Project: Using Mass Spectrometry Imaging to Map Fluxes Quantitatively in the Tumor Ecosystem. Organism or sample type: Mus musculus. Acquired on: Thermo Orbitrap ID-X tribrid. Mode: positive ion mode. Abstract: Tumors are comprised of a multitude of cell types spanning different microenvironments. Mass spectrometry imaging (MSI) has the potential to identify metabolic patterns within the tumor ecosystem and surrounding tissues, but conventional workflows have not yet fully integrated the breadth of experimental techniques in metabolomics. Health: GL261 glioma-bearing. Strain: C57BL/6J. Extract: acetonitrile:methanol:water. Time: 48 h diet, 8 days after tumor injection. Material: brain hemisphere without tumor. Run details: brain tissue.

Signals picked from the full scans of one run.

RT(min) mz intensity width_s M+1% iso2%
2.92 729.562 4.1e3 21 - -
2.95 166.072 1.9e4 8 - -
2.95 90.091 9.8e3 23 - -
2.95 132.102 7.4e3 11 - -
2.95 276.180 7.3e3 23 - -
2.95 110.071 4.7e3 10 - -
2.95 680.480 4.2e3 19 - -
2.95 400.244 3.7e3 21 - -
2.95 468.389 3.1e3 19 - -
2.95 368.352 2.6e3 10 - -
2.99 116.143 1.3e4 13 - -
2.99 93.045 9.7e3 13 - -
2.99 152.071 3.8e3 32 - -
2.99 812.607 3.5e3 38 - -
2.99 204.123 3.2e3 10 - -
2.99 796.585 3.1e3 23 - -
2.99 77.026 2.5e3 19 - -
2.99 746.570 2.3e3 23 - -
2.99 183.102 2.2e3 17 - -
3.02 89.060 8.0e3 11 - -
3.02 103.075 7.5e3 15 - -
3.02 832.584 4.6e3 61 - -
3.02 240.142 4.2e3 15 - -
3.02 221.119 3.8e3 10 - -
3.02 78.009 3.5e3 13 - -
3.02 775.547 2.4e3 14 - -
3.05 212.092 4.1e4 8 - -
3.05 106.053 1.5e4 25 - -
3.05 130.050 1.3e4 12 - -
3.05 108.068 5.1e3 10 - -
3.05 415.211 3.4e3 14 - -
3.05 110.060 2.2e3 14 - -
3.08 166.072 4.7e4 12 6 -
3.08 104.037 4.5e4 27 - -
3.08 271.092 1.2e4 14 - -
3.08 113.035 1.1e4 8 - -
3.08 90.021 8.0e3 19 - -
3.08 74.060 7.5e3 12 - -
3.08 116.071 5.2e3 12 - -
3.08 163.133 4.0e3 25 - -
3.08 124.059 3.3e3 14 - -
3.08 424.363 2.9e3 54 - -
3.11 330.060 4.2e4 21 15 -
3.11 239.139 2.8e4 32 - -
3.11 138.091 2.0e4 32 17 -
3.11 194.085 2.0e4 19 - -
3.11 202.180 1.8e4 38 - -
3.11 332.325 9.9e3 27 28 -
3.11 100.076 8.9e3 15 - -
3.11 86.060 6.5e3 21 - -
3.11 166.086 6.0e3 13 - -
3.11 551.632 5.3e3 48 - -
3.11 130.086 4.7e3 8 - -
3.11 267.059 4.4e3 12 - -
3.11 80.037 3.9e3 33 - -
3.11 784.580 3.7e3 17 - -
3.11 158.117 3.7e3 19 - -
3.11 308.091 3.4e3 21 - -
3.11 324.129 3.0e3 12 - -
3.11 403.233 2.9e3 25 - -
3.11 97.065 2.8e3 14 - -
3.11 663.454 2.8e3 10 - -
3.15 203.085 1.4e4 29 - -
3.15 123.100 1.3e4 13 - -
3.15 133.064 1.2e4 15 - -
3.15 666.586 1.2e4 74 - -
3.15 116.143 1.2e4 13 - -
3.15 786.601 1.1e4 34 - -
3.15 184.060 9.7e3 8 - -
3.15 74.096 9.1e3 15 - -
3.15 150.112 8.5e3 8 - -
3.15 469.938 8.2e3 19 33 -
3.15 111.055 8.0e3 25 - -
3.15 83.060 7.9e3 17 - -
3.15 245.077 7.7e3 19 - -
3.15 84.044 7.7e3 13 - -
3.15 732.610 7.3e3 29 - -
3.15 89.060 7.0e3 15 - -
3.15 110.071 6.7e3 17 - -
3.15 835.604 5.8e3 29 - -
3.15 88.076 5.3e3 23 - -
3.15 172.116 4.8e3 31 - -
3.15 87.044 4.8e3 13 - -
3.15 444.055 4.7e3 13 - -
3.15 214.253 4.5e3 33 - -
3.15 93.034 4.5e3 10 - -
3.15 90.055 4.4e3 23 - -
3.15 117.032 4.2e3 12 - -
3.15 120.065 3.9e3 27 - -
3.15 125.107 3.9e3 21 - -
3.15 289.041 3.8e3 8 - -
3.15 733.557 2.9e3 52 - -
3.15 154.086 2.4e3 17 - -
3.15 251.185 2.3e3 8 - -
3.15 172.097 2.3e3 14 - -
3.15 144.102 2.1e3 23 - -
3.15 147.055 2.1e3 10 - -
3.18 219.098 5.5e4 17 8 -
3.18 121.086 1.3e4 13 - -
3.18 158.154 7.5e3 15 - -
3.18 427.028 5.9e3 15 - -
3.18 191.103 5.5e3 21 - -
3.18 151.062 5.2e3 19 - -
3.18 292.103 4.5e3 25 - -
3.18 334.338 4.4e3 59 - -
3.18 104.107 4.3e3 19 - -
3.18 427.378 3.9e3 17 - -
3.18 702.543 3.0e3 13 - -
3.18 94.052 3.0e3 34 - -
3.18 730.593 2.9e3 12 - -
3.18 193.133 2.8e3 23 - -
3.18 100.112 2.6e3 13 - -
3.18 744.554 2.2e3 12 - -
3.21 241.080 2.3e4 17 13 -
3.21 110.035 1.7e4 8 - -
3.21 132.056 1.6e4 15 - -
3.21 274.092 1.2e4 13 - -
3.21 198.087 1.2e4 19 - -
3.21 449.010 9.5e3 15 - -
3.21 241.151 9.5e3 15 - -
3.21 184.060 9.2e3 9 - -
3.21 199.180 6.5e3 40 - -
3.21 103.131 3.8e3 21 - -
3.21 526.987 3.7e3 10 - -
3.21 242.284 3.0e3 29 - -
3.21 201.087 2.9e3 15 - -
3.21 112.076 2.6e3 54 - -
3.21 192.138 2.5e3 23 - -
3.24 239.106 1.9e4 11 - -
3.24 240.109 1.0e4 17 - -
3.24 150.113 9.0e3 8 - -
3.24 82.048 6.2e3 31 - -
3.24 211.069 6.0e3 13 - -
3.24 404.143 5.4e3 15 - -
3.24 97.076 4.0e3 61 - -
3.24 563.066 3.5e3 11 - -
3.24 150.091 2.8e3 59 - -
3.24 239.994 2.7e3 23 - -
3.24 138.066 2.3e3 23 - -
3.27 88.112 1.4e4 25 - -
3.27 80.024 6.1e3 11 - -
3.27 77.013 3.3e3 23 - -
3.30 229.155 4.4e4 25 12 -
3.30 119.035 4.4e4 13 - -
3.30 110.035 2.6e4 10 - -
3.30 189.087 1.8e4 17 - -
3.30 138.041 9.0e3 17 - -
3.30 175.002 8.0e3 13 - -
3.30 103.075 6.5e3 23 - -
3.30 90.021 6.2e3 21 - -
3.30 217.118 5.9e3 10 - -
3.30 335.006 4.7e3 15 - -
3.30 162.112 3.3e3 21 - -
3.30 131.162 2.5e3 23 - -
3.34 218.135 4.9e4 23 9 6
3.34 79.041 3.4e4 6 - -
3.34 204.123 2.8e4 13 - -
3.34 295.066 1.4e4 13 - -
3.34 116.143 1.3e4 8 - -
3.34 173.479 1.3e4 17 - -
3.34 123.080 5.2e3 15 - -
3.34 215.125 4.3e3 8 - -
3.34 250.051 3.1e3 40 - -
3.34 132.065 2.5e3 48 - -
3.37 94.040 7.9e3 17 - -
3.37 206.154 5.1e3 34 - -
3.37 229.151 3.5e3 29 - -
3.37 522.597 3.3e3 33 - -
3.37 137.030 2.4e3 13 - -
3.37 288.289 2.1e3 15 - -
3.40 439.353 4.2e4 36 29 -
3.40 333.335 3.1e4 55 - -
3.40 172.060 1.2e4 15 - -
3.40 187.108 1.2e4 11 - -
3.40 194.084 9.0e3 8 - -
3.40 100.076 7.5e3 10 - -
3.40 203.139 4.0e3 56 - -
3.40 310.140 3.5e3 10 - -
3.40 127.086 2.4e3 29 - -
3.40 202.144 2.4e3 15 - -
3.43 190.107 1.6e4 47 - -
3.43 99.055 4.2e3 29 - -
3.46 211.069 3.5e4 13 10 -
3.46 133.063 1.3e4 11 - -
3.46 84.044 8.8e3 15 - -
3.46 332.325 7.8e3 13 - -
3.46 193.143 6.1e3 52 - -
3.46 170.117 5.2e3 10 - -
3.46 108.068 5.0e3 15 - -
3.46 444.332 4.4e3 59 - -
3.46 171.076 3.7e3 12 - -
3.46 106.040 2.8e3 12 - -
3.46 221.113 2.1e3 15 - -
3.50 130.050 3.7e4 17 - -
3.50 120.079 3.5e4 8 - -
3.50 166.084 2.7e4 8 - -
3.50 172.060 1.7e4 12 - -
3.50 145.134 9.6e3 46 - -
3.50 89.060 8.4e3 13 - -
3.50 304.294 8.2e3 12 - -
3.50 88.076 6.0e3 10 - -
3.50 188.070 5.7e3 38 - -
3.50 123.964 5.2e3 17 - -
3.50 129.066 5.0e3 34 - -
3.50 290.269 3.9e3 27 - -
3.50 145.985 3.8e3 46 - -
3.50 124.087 3.6e3 17 - -
3.50 532.385 3.6e3 29 - -
3.50 536.165 3.4e3 25 - -
3.50 373.950 2.5e3 25 - -
3.50 284.331 2.5e3 13 - -
3.50 180.102 2.4e3 23 - -
3.53 118.086 1.0e4 15 - -
3.53 121.966 9.8e3 17 - -
3.53 547.915 4.9e3 33 - -
3.53 75.010 4.0e3 23 - -
3.53 141.066 3.9e3 44 - -
3.53 470.937 3.5e3 13 - -
3.53 81.053 3.1e3 23 - -
3.53 224.164 2.2e3 23 - -
3.56 91.054 1.5e4 10 - -
3.56 83.060 8.9e3 31 - -
3.56 149.059 8.5e3 10 - -
3.56 111.055 8.0e3 15 - -
3.56 80.045 7.2e3 8 - -
3.56 132.102 6.9e3 12 - -
3.56 166.072 5.4e3 15 - -
3.56 107.060 5.0e3 21 - -
3.56 110.060 4.2e3 23 - -
3.56 298.115 4.0e3 10 - -
3.56 283.129 3.7e3 10 - -
3.56 284.294 3.4e3 48 - -
3.56 120.076 3.2e3 8 - -
3.56 113.060 2.8e3 31 - -
3.56 366.319 2.8e3 33 - -
3.59 103.053 3.7e4 8 - -
3.59 116.143 1.6e4 15 - -
3.59 104.057 1.4e4 10 - -
3.59 123.100 1.0e4 53 - -
3.59 269.124 9.2e3 19 - -
3.59 301.139 9.2e3 13 - -
3.59 302.125 8.8e3 13 - -
3.59 116.037 7.4e3 19 - -
3.59 116.071 6.6e3 25 - -
3.59 151.096 5.0e3 46 - -
3.59 144.102 4.7e3 15 - -
3.59 115.086 4.4e3 10 - -
3.59 107.049 4.4e3 8 - -
3.59 75.010 4.1e3 13 - -
3.59 235.913 4.0e3 29 - -
3.59 100.112 3.4e3 25 - -
3.62 121.083 2.5e4 13 11 29
3.62 112.050 2.3e4 29 - -
3.62 76.075 1.6e4 13 - -
3.62 304.294 1.6e4 25 - -
3.62 149.060 1.2e4 12 - -
3.62 93.070 7.1e3 10 - -
3.62 119.073 5.9e3 10 - -
3.62 166.079 4.7e3 12 - -
3.62 95.049 4.5e3 13 - -
3.62 200.128 3.9e3 13 - -
3.62 151.086 3.8e3 25 - -
3.62 522.002 2.8e3 8 - -
3.62 84.081 2.7e3 35 - -
3.62 468.941 2.7e3 29 - -
3.62 184.133 2.5e3 23 - -
3.62 182.081 2.2e3 17 - -
3.66 76.076 5.0e4 15 - -
3.66 91.054 2.9e4 12 - -
3.66 131.049 1.4e4 15 - -
3.66 102.046 1.2e4 13 - -
3.66 427.378 4.4e3 35 - -
3.66 121.078 4.1e3 12 - -
3.66 404.218 3.8e3 12 - -
3.66 74.060 2.9e3 25 - -
3.66 167.083 2.2e3 19 - -
3.69 118.064 2.6e4 13 - -
3.69 106.053 1.4e4 21 - -
3.69 403.232 3.5e3 31 - -
3.69 244.063 3.5e3 13 - -
3.69 599.980 3.2e3 12 - -
3.69 244.191 2.9e3 17 - -
3.69 391.960 2.9e3 27 - -
3.69 128.082 2.2e3 21 - -
3.72 276.181 7.9e3 21 - -
3.72 118.123 7.4e3 46 - -
3.72 193.133 3.5e3 31 - -
3.72 573.912 3.4e3 25 - -
3.72 474.894 3.3e3 21 - -
3.72 231.170 2.5e3 19 - -
3.72 138.066 2.4e3 25 - -
3.72 147.076 2.4e3 21 - -
3.75 104.037 4.4e4 53 - -
3.75 130.159 2.0e4 33 - -
3.75 616.177 1.6e4 40 - -
3.75 202.180 1.4e4 34 - -
3.75 157.059 1.2e4 21 - -
3.75 88.112 1.1e4 23 - -
3.75 469.938 1.1e4 29 - -
3.75 116.071 9.9e3 13 - -
3.75 95.060 7.9e3 29 - -
3.75 86.060 6.4e3 27 - -
3.75 233.915 5.1e3 29 - -
3.75 87.044 5.0e3 23 - -
3.75 413.141 2.9e3 10 - -
3.75 94.053 2.2e3 19 - -
3.78 111.055 2.9e4 21 - -
3.78 132.056 1.4e4 19 - -
3.78 93.034 5.1e3 21 - -
3.78 762.600 4.9e3 13 - -
3.78 194.117 4.9e3 15 - -
3.78 201.087 2.8e3 15 - -
3.78 217.034 2.4e3 12 - -
3.82 162.112 1.0e4 17 - -
3.82 116.037 7.3e3 13 - -
3.82 98.984 5.3e3 12 - -
3.82 171.149 5.1e3 41 - -
3.82 88.076 4.6e3 13 - -
3.82 227.139 3.8e3 17 - -
3.82 228.098 3.4e3 10 - -
3.82 105.070 3.0e3 29 - -
3.82 75.010 3.0e3 8 - -
3.85 194.084 5.5e4 28 6 -
3.85 146.980 4.1e4 35 - -
3.85 239.139 3.4e4 107 16 -
3.85 203.085 1.6e4 46 - -
3.85 121.966 1.5e4 27 - -
3.85 144.980 1.4e4 31 - -
3.85 89.060 9.9e3 21 - -
3.85 241.151 8.4e3 12 - -
3.85 617.180 5.8e3 29 - -
3.85 90.055 5.6e3 19 - -
3.85 125.071 4.3e3 65 - -
3.85 184.064 3.9e3 10 - -
3.85 121.040 3.3e3 17 - -
3.85 415.211 3.1e3 36 - -
3.85 663.453 2.4e3 13 - -
3.88 83.060 1.3e4 30 - -
3.88 145.049 9.0e3 10 - -
3.88 126.066 6.3e3 15 - -
3.88 199.180 5.2e3 13 - -
3.88 108.068 5.1e3 23 - -
3.88 72.081 4.4e3 41 - -
3.88 105.074 2.9e3 15 - -
3.88 198.112 2.8e3 15 - -
3.88 77.026 2.6e3 25 - -
3.91 262.160 2.1e4 15 - -
3.91 255.109 1.9e4 17 - -
3.91 133.063 1.2e4 38 - -
3.91 400.244 4.0e3 36 - -
3.94 127.073 5.0e4 22 - -
3.94 688.156 3.9e4 13 15 -
3.94 226.180 8.2e3 6 - -
3.94 243.170 7.7e3 15 - -
3.94 334.113 7.6e3 11 - -
3.94 191.111 5.9e3 8 - -
3.94 168.069 5.3e3 8 - -
3.94 308.091 5.2e3 29 - -
3.98 144.102 2.9e4 9 - -
3.98 155.010 1.7e4 13 - -
3.98 114.091 1.6e4 40 - -
3.98 657.235 1.4e4 17 - -
3.98 110.071 9.7e3 17 - -
3.98 172.116 9.5e3 18 - -
3.98 89.059 8.3e3 9 - -
3.98 184.071 6.5e3 8 - -
3.98 99.055 6.5e3 15 - -
3.98 152.071 5.0e3 68 - -
3.98 214.099 4.5e3 21 - -
4.01 145.049 4.9e4 13 - -
4.01 269.107 3.2e4 8 - -
4.01 138.091 2.2e4 19 - -
4.01 119.083 2.1e4 9 - -
4.01 171.110 1.9e4 21 - -
4.01 106.052 1.8e4 19 - -
4.01 123.080 1.6e4 11 - -
4.01 90.091 1.5e4 13 - -
4.01 762.591 1.5e4 21 - -
4.01 74.096 1.5e4 9 - -
4.01 365.316 1.4e4 44 - -
4.01 98.984 1.3e4 19 - -
4.01 202.228 1.3e4 30 - -
4.01 103.075 1.3e4 26 - -
4.01 316.102 1.2e4 17 - -
4.01 95.060 1.1e4 20 - -
4.01 166.107 1.1e4 6 - -
4.01 228.196 1.0e4 15 - -
4.01 195.123 8.9e3 28 - -
4.01 140.068 8.8e3 9 - -
4.01 80.024 8.0e3 25 - -
4.01 206.154 7.8e3 26 - -
4.04 145.133 1.1e4 32 - -
4.04 93.045 1.1e4 32 - -
4.07 138.042 5.3e4 9 - -
4.07 85.028 4.3e4 11 - -
4.07 269.082 4.2e4 15 - -
4.07 119.035 3.0e4 9 - -
4.07 204.111 1.9e4 11 - -
4.07 148.060 1.1e4 17 - -
4.07 352.123 1.1e4 19 - -
